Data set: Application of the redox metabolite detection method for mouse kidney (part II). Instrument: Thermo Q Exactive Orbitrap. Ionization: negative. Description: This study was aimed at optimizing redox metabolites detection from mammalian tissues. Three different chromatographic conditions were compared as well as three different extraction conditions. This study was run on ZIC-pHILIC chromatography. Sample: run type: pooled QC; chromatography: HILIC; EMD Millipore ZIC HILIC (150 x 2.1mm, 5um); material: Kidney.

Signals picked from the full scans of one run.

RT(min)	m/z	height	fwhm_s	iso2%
1.87	283.264	2.6e7	10	2
1.87	303.233	2.4e7	10	2
1.87	305.248	2.9e6	10	6
1.87	842.561	2.8e6	17	-
1.87	738.511	1.2e6	17	-
1.89	301.217	2.2e6	9	-
1.90	255.233	9.0e7	10	1
1.90	279.233	3.2e7	10	1
1.90	422.996	2.6e7	9	8
1.90	253.217	9.8e6	9	7
1.90	379.007	9.6e6	10	8
1.90	866.560	7.0e6	16	-
1.90	852.581	5.7e6	17	-
1.90	818.559	2.8e6	20	-
1.90	277.217	2.6e6	9	-
1.90	374.245	2.5e6	12	-
1.90	333.013	1.9e6	9	7
1.90	350.975	1.7e6	10	14
1.90	868.571	1.7e6	17	-
1.90	766.544	1.6e6	22	-
1.90	820.574	1.4e6	35	-
1.90	241.217	1.3e6	10	-
1.90	794.560	1.2e6	57	-
1.90	242.013	1.1e6	10	-
1.90	854.589	9.5e5	13	-
1.92	227.202	4.2e6	10	-
1.92	153.997	1.9e6	13	-
1.92	225.186	9.6e5	9	-
1.94	237.186	1.5e6	9	-
1.95	408.981	1.2e7	9	7
1.95	364.991	4.7e6	10	9
1.97	318.998	1.3e6	10	-
1.99	226.018	4.5e6	10	4
1.99	599.321	2.5e6	16	-
1.99	199.170	2.0e6	12	-
1.99	619.291	1.4e6	12	-
1.99	761.550	1.1e6	23	-
2.01	524.278	2.4e6	15	6
2.09	584.358	9.5e6	16	6
2.09	230.997	8.4e6	8	4
2.09	201.023	6.0e6	10	5
2.09	157.123	4.2e6	10	-
2.09	580.327	4.0e6	16	-
2.09	582.343	3.0e6	13	-
2.09	763.566	2.3e6	54	-
2.09	321.044	2.1e6	9	5
2.09	143.108	1.7e6	23	-
2.09	480.310	1.4e6	16	-
2.09	212.002	1.4e6	17	-
2.09	628.328	1.2e6	14	14
2.09	500.278	1.2e6	13	3
2.09	437.268	1.2e6	16	-
2.09	604.326	1.1e6	15	-
2.13	452.279	1.5e6	16	5
2.14	171.139	1.5e7	12	-
2.16	556.327	2.2e7	16	6
2.16	165.041	1.6e6	10	-
2.18	409.236	3.0e6	15	3
2.19	143.108	3.7e6	6	-
2.21	542.346	1.0e6	16	-
2.26	129.092	1.2e6	6	-
2.31	153.019	1.5e6	9	-
2.31	186.114	1.1e6	9	-
2.33	94.981	8.7e6	62	-
2.38	216.124	1.5e6	7	-
2.38	257.176	1.0e6	7	-
2.43	172.098	1.5e7	6	-
2.43	120.999	6.2e6	13	-
2.43	192.013	1.6e6	7	-
2.43	279.992	9.8e5	5	2
2.45	236.002	1.0e6	5	-
2.46	414.097	1.8e7	4	28
2.46	155.986	1.1e7	7	29
2.46	254.698	5.5e6	5	-
2.46	204.067	5.1e6	6	-
2.46	115.076	5.0e6	4	-
2.46	428.112	4.1e6	4	29
2.46	199.976	3.3e6	7	32
2.46	125.988	2.7e6	7	37
2.46	309.101	2.3e6	6	6
2.46	170.082	1.7e6	7	-
2.46	344.036	1.5e6	5	-
2.46	206.082	9.6e5	7	-
2.48	237.052	1.6e6	4	-
2.48	135.056	2.2e7	6	-
2.48	165.067	1.3e6	7	-
2.53	172.991	3.2e6	10	5
2.58	222.026	1.6e6	17	-
2.60	381.981	2.1e6	15	8
2.60	143.108	1.9e6	6	-
2.65	120.999	6.3e6	6	-
2.68	185.009	1.8e6	13	-
2.73	192.067	1.8e6	21	-
2.75	143.108	2.1e6	24	-
2.78	91.022	1.9e6	10	-
2.80	158.082	2.0e6	21	-
2.82	170.001	1.5e6	15	-
2.87	428.112	1.2e6	23	-
2.90	188.986	2.0e6	12	-
2.90	246.992	1.1e6	10	4
2.92	297.098	1.2e6	18	-
2.95	120.999	7.3e6	21	-
2.97	149.997	1.8e6	69	-
3.00	178.051	5.5e6	18	-
3.00	144.030	1.6e6	18	-
3.02	157.014	1.2e7	15	1
3.05	148.994	2.4e7	76	-
3.05	150.990	1.1e6	76	-
3.07	121.029	1.8e6	21	-
3.07	319.140	1.2e6	19	-
3.09	381.970	1.7e6	17	-
3.17	178.992	3.4e7	73	5
3.17	446.971	5.5e6	38	-
3.17	193.008	4.9e6	71	-
3.17	147.020	1.1e6	57	-
3.17	125.036	1.0e6	15	-
3.19	222.982	7.5e6	53	-
3.19	117.056	2.3e6	16	-
3.19	458.909	1.5e6	23	-
3.19	215.020	1.2e6	13	-
3.19	146.028	1.1e6	9	-
3.22	121.041	6.9e6	10	-
3.24	365.975	6.0e6	16	-
3.27	187.025	3.4e6	16	-
3.27	274.984	1.7e6	16	9
3.27	319.969	1.0e6	16	-
3.29	410.960	3.0e6	16	9
3.29	110.991	1.6e6	6	-
3.29	366.979	9.6e5	16	-
3.32	144.067	4.0e6	16	-
3.34	170.010	1.9e6	18	-
3.36	134.047	1.3e6	16	-
3.36	404.193	1.2e6	20	-
3.43	426.937	7.2e7	16	12
3.44	122.991	5.9e6	10	-
3.44	292.964	1.1e6	13	-
3.44	212.965	1.0e6	18	-
3.44	338.958	9.9e5	14	-
3.46	184.961	3.1e7	20	10
3.46	228.951	8.9e6	22	-
3.46	154.963	8.3e6	20	-
3.46	126.968	3.0e6	19	-
3.49	138.986	1.8e7	6	-
3.56	89.024	1.1e6	17	-
3.63	159.985	2.8e6	9	-
3.63	394.930	1.6e6	7	-
3.63	214.987	1.1e6	4	-
3.66	185.009	1.4e7	20	-
3.66	812.922	2.5e6	9	-
3.66	395.007	1.0e6	12	-
3.68	321.985	2.7e6	5	-
3.68	258.004	1.5e6	7	-
3.68	277.995	1.2e6	4	-
3.70	153.988	1.5e6	7	-
3.73	174.002	1.7e6	9	-
3.73	214.995	1.1e6	6	-
3.78	140.982	1.5e7	12	-
3.78	201.021	2.3e6	9	-
3.78	184.023	2.1e6	9	-
3.78	164.989	1.4e6	15	-
3.78	94.996	1.3e6	6	-
3.78	258.028	1.0e6	10	-
3.80	170.995	6.8e6	29	-
3.80	257.869	2.0e6	9	-
3.80	228.996	1.4e6	7	-
3.83	397.964	2.4e7	32	-
3.83	204.979	6.6e6	26	-
3.83	308.981	6.4e6	33	-
3.83	230.981	6.3e6	23	-
3.83	229.959	3.2e6	22	-
3.83	177.979	3.2e6	25	-
3.83	174.002	2.8e6	20	-
3.85	261.980	1.9e7	26	-
3.85	792.939	1.8e7	29	-
3.85	140.982	1.8e7	19	-
3.85	232.974	1.6e7	26	-
3.85	228.013	1.1e7	26	-
3.85	107.991	1.1e7	29	-
3.85	203.995	6.1e6	28	-
3.85	277.975	5.8e6	24	-
3.85	395.000	4.4e6	22	-
3.85	139.985	3.6e6	28	-
3.85	151.981	3.6e6	17	-
3.85	225.997	3.2e6	23	-
3.85	155.000	2.8e6	14	-
3.85	256.974	2.7e6	12	-
3.85	129.019	2.5e6	16	-
3.85	138.992	2.2e6	9	-
3.85	241.974	2.2e6	10	-
3.85	202.987	1.9e6	6	-
3.85	233.986	1.4e6	7	-
3.87	352.971	1.9e6	18	-
3.87	197.987	1.0e8	29	-
3.87	169.992	1.0e8	29	-
3.87	303.974	3.9e7	26	11
3.87	276.982	7.2e6	23	-
3.87	351.979	3.4e6	11	-
3.87	123.986	2.4e6	16	-
3.87	87.883	1.9e6	30	-
3.87	309.985	1.0e6	13	-
